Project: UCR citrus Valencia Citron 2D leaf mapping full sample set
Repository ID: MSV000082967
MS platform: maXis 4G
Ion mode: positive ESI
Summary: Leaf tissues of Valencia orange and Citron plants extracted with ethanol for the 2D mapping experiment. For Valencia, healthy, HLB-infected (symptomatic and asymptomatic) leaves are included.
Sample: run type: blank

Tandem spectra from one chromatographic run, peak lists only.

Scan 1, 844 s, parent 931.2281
        m/z  Intensität
   931.2209          68
   929.5916           4
   929.3705           4
   929.2222         100
   881.7429           5
   818.6516           5
   629.5507           3
   519.9499           3
   466.7780           4
   432.0912           5
   423.2014           3
   373.1006           6
   372.1002           3
   371.1070           4
   360.0283           4
   355.9943           3
   322.1509           4
   297.0701           3
   268.9858           3
   236.9925           5
   227.0437           3
   174.9409           3

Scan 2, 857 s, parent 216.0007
        m/z  Intensität
   215.9995          49
   211.1226           6
   209.0706           9
   193.9991           7
   192.9981           9
   190.0197           9
   176.1008           6
   176.0807           5
   173.9902         100
   158.0666           9
   133.9755           8
   133.9298           3
    90.9695           8
    87.9770          95
    80.9488           8

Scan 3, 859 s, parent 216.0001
        m/z  Intensität
   215.9993          24
   176.9527           9
   173.9902         100
   173.0009           7
   170.0644           5
   161.9722           7
   134.0735           8
   105.9910           5
    90.9777          16
    87.9769          85
    80.9463          35

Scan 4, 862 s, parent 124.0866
        m/z  Intensität
   124.0869         100
   107.0609           2

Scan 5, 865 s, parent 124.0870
        m/z  Intensität
   124.0858         100
   124.0286           1
   123.9641          21
   123.0919          13

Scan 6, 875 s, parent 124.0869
        m/z  Intensität
   124.0871         100
   121.9677           1

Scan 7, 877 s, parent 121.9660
        m/z  Intensität
   121.9653         100
    92.8033           2

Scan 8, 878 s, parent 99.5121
        m/z  Intensität
    98.0096          15
    97.0082         100
    89.0001          17
    83.0849          15
    82.0730          17
    78.9998          16

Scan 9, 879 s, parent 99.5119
        m/z  Intensität
    98.0067          17
    97.0088         100
    96.0075           4
    92.9483           9
    91.9885           5
    89.0018           6
    88.0970           4
    88.0039          57
    78.9988          13
    74.9393           2

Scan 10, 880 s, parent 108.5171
        m/z  Intensität
   107.0153           7
   106.0175           5
    98.0140         100
    97.0072          11
    93.9600           7
    92.9049           7
    87.0029          22

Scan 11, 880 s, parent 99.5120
        m/z  Intensität
    98.0080           8
    97.0087         100
    96.0017           4
    89.0026          23
    88.0046          45
    87.9839           3
    78.9969           9

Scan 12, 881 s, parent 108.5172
        m/z  Intensität
    98.0138         100
    96.0086          37
    87.0011          87
    86.0081          25
    80.9860          27
    77.9997          24

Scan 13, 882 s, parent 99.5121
        m/z  Intensität
    98.0008           8
    97.0087         100
    96.0063          31
    93.0039          15
    90.9470           7
    89.0013           8
    88.0208          11
    88.0033          26
    87.0030          48
    84.9930           9
    83.9980           7
    79.0770          10
    78.9993          16

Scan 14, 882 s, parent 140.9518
        m/z  Intensität
   140.9518         100
   135.9547           4
   134.9297           5
   131.9767           9
   131.0316           5
   128.9625           3
   126.9607           5
   125.9606           3
   118.9444           7
   117.9601           4
   115.9624           5
   113.9621          14
   112.9765           4
   112.9510           3
   101.9431           3
    99.9460           4
    98.9753          14
    97.9681           4
    90.9463          10
    88.9344           7
    83.9255           5
    82.0328           4

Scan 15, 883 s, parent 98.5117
        m/z  Intensität
    97.0108          21
    96.1013           5
    96.0082         100
    95.8774           7
    95.8546           5
    93.0014           8
    90.9488           5
    88.0037          23
    87.0030          94
    86.0129          10
    83.9973          13
    82.9948          10
    78.9991           6
    77.9981          25

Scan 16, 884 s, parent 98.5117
        m/z  Intensität
    97.0087          36
    96.0087          83
    90.9451           8
    89.0000           6
    88.9583           4
    88.0025           5
    87.0038         100
    86.0057           3
    83.9347           2
    77.9985          17
    77.8791           2

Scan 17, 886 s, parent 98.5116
        m/z  Intensität
    97.0111          15
    96.0084          80
    90.0036           8
    88.9476           6
    88.0225          15
    88.0043          10
    87.0040         100
    77.9960          12

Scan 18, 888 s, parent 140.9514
        m/z  Intensität
   140.9503         100
   134.9974           4
   132.9481           4
   131.9696           5
   128.9643           4
   126.9708           6
   121.9919           7
   119.9386           5
   118.9405           5
   113.9617           7
   112.9520          11
    98.9766           7
    97.9694           4
    88.9477           5

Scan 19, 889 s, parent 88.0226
        m/z  Intensität
    86.4998          61
    81.9372         100
    77.5004          43
    74.9317          48

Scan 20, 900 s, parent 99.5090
        m/z  Intensität
    97.0092          28
    96.0092          42
    91.9461           6
    91.8719           6
    90.9469          42
    89.0020           8
    88.0215           8
    88.0024           7
    87.0939           3
    87.0035         100
    86.0070          13
    81.9382           4
    79.0196          15
    77.9990          20

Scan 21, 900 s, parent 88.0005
        m/z  Intensität
    86.4995          83
    83.9972         100
    81.9991          86

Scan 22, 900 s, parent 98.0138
        m/z  Intensität
    98.0163           3
    96.0093          27
    90.9497           9
    87.0035         100
    86.0081           3
    77.9993          28
